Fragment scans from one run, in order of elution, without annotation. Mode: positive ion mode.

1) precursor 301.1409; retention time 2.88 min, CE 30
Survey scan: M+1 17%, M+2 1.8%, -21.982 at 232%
216.798 | 2
301.141 | 100

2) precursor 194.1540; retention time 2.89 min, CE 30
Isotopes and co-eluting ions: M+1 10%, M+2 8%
98.060 | 1
135.044 | 5
194.154 | 100

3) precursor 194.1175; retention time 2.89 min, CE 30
98.060 | 11
135.044 | 34
194.120 | 100

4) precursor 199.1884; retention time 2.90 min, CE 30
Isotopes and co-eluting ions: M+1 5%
74.096 | 2
80.948 | 3
82.945 | 1
100.076 | 1
199.189 | 100

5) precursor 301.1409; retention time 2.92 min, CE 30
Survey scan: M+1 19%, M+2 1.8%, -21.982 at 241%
216.803 | 1
301.141 | 100

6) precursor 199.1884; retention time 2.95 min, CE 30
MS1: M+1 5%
74.096 | 2
80.948 | 1
82.945 | 1
100.076 | 1
199.189 | 100

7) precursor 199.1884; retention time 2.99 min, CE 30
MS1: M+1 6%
74.096 | 1
80.948 | 2
82.945 | 1
83.086 | 1
100.076 | 1
199.189 | 100

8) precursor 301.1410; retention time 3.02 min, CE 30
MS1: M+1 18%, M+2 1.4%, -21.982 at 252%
220.081 | 1
301.141 | 100

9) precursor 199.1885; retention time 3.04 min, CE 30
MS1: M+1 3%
74.096 | 2
80.948 | 2
82.945 | 1
83.086 | 1
100.076 | 1
199.189 | 100

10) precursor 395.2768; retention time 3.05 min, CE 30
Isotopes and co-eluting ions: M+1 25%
80.948 | 14
110.807 | 3
112.720 | 3
219.024 | 4
395.277 | 100

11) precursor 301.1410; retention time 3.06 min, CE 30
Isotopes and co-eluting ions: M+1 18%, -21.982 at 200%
301.141 | 100

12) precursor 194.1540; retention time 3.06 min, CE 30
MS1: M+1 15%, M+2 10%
98.060 | 1
135.044 | 5
194.154 | 100

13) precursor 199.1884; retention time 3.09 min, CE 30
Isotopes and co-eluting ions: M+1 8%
74.096 | 2
80.948 | 2
82.945 | 1
100.076 | 1
199.189 | 100

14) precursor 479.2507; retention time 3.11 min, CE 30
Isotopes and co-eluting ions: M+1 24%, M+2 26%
80.948 | 100
88.112 | 4
421.292 | 8

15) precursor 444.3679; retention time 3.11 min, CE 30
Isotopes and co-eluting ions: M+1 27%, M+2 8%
91.455 | 19
141.724 | 17
209.069 | 18
214.555 | 100
251.191 | 18
275.114 | 17

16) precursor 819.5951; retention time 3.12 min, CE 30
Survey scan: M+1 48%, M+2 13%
421.292 | 100

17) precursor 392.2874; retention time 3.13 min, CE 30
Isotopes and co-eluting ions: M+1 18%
71.086 | 13
72.089 | 3
149.023 | 100
150.027 | 50
167.034 | 14
168.037 | 7
214.787 | 2

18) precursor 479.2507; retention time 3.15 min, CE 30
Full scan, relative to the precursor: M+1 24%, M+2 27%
80.948 | 100
88.112 | 11
89.115 | 2
421.293 | 10

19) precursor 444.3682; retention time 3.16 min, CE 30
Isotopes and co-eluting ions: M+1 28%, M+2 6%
83.887 | 21
95.858 | 25
134.012 | 21
214.987 | 45
215.012 | 100
307.079 | 22
328.032 | 27
336.823 | 22

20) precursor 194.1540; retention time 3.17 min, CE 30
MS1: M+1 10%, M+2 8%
84.044 | 1
98.060 | 1
135.044 | 5
194.154 | 100

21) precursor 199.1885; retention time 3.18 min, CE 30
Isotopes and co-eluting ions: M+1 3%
74.096 | 2
80.948 | 2
82.945 | 1
100.075 | 1
199.189 | 100

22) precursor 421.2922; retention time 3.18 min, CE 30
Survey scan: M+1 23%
339.290 | 1
421.292 | 100

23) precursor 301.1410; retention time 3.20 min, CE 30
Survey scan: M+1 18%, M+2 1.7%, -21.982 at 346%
216.788 | 1
301.141 | 100

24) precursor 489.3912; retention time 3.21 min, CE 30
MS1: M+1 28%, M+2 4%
72.949 | 1
80.948 | 1
219.016 | 1
265.063 | 6
276.975 | 1
321.125 | 9
377.188 | 18
433.250 | 6
489.391 | 100

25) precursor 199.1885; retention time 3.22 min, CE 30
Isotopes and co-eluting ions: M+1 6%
74.096 | 2
80.948 | 2
82.945 | 1
100.076 | 1
199.189 | 100

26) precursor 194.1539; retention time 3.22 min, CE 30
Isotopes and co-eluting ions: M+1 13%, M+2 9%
98.060 | 1
135.044 | 5
194.154 | 100

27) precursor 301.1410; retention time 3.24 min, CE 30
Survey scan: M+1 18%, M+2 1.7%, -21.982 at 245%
216.795 | 1
301.141 | 100

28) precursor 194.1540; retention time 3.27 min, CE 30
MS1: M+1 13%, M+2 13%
98.060 | 2
135.044 | 5
194.154 | 100

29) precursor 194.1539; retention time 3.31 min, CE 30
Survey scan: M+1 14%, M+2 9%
98.060 | 1
135.044 | 4
194.154 | 100

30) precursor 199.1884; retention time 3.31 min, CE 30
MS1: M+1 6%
74.096 | 2
80.948 | 2
82.945 | 2
100.076 | 1
199.189 | 100

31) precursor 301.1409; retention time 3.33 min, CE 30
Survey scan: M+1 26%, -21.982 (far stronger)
72.273 | 2
103.397 | 2
157.966 | 3
301.143 | 100

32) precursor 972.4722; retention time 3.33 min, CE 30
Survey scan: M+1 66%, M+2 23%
88.112 | 100

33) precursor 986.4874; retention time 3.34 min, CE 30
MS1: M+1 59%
102.128 | 100

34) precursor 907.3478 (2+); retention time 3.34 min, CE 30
100.812 | 3
100.820 | 1
119.086 | 1
226.824 | 1
226.853 | 1
515.196 | 2
890.381 | 1
907.349 | 100
909.348 | 1

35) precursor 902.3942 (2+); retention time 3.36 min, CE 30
83.049 | 3
91.054 | 13
98.370 | 4
119.086 | 44
377.055 | 4
571.163 | 6
611.199 | 3
649.211 | 8
689.244 | 12
729.267 | 3
767.289 | 17
807.318 | 12
885.367 | 100
886.371 | 3

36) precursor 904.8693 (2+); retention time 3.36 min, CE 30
83.049 | 6
91.054 | 20
92.057 | 4
98.593 | 4
100.812 | 3
119.085 | 69
120.089 | 17
121.092 | 3
377.054 | 4
378.060 | 3
571.163 | 5
572.165 | 5
573.171 | 3
613.200 | 2
649.211 | 6
650.216 | 8
651.214 | 9
689.242 | 7
690.245 | 8
691.248 | 13
730.275 | 2
731.281 | 4
767.287 | 11
768.291 | 8
769.296 | 20
807.319 | 8
808.325 | 4
809.327 | 15
885.367 | 38
886.376 | 9
887.374 | 100
888.375 | 7
907.349 | 72
908.349 | 11

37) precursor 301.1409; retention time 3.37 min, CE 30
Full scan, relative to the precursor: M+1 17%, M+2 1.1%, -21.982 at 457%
213.489 | 2
301.141 | 100

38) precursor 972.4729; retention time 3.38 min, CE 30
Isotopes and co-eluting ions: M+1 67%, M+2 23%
88.112 | 100
213.172 | 2

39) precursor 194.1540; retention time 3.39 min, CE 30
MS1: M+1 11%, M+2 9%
98.060 | 1
135.044 | 5
194.154 | 100

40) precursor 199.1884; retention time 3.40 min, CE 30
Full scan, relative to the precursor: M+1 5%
74.097 | 2
80.948 | 2
82.945 | 1
100.076 | 1
199.189 | 100

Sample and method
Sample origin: Homo sapiens
Instrument: Thermo Q Exactive HF hybrid Orbitrap
Method: reversed phase C18, positive mode
Material: iPSC-derived cardiomyocytes
Mass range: lowmz
Time: 6 days
Genotype: HADHA mutant
Treatment: fatty acid supplementation
Study: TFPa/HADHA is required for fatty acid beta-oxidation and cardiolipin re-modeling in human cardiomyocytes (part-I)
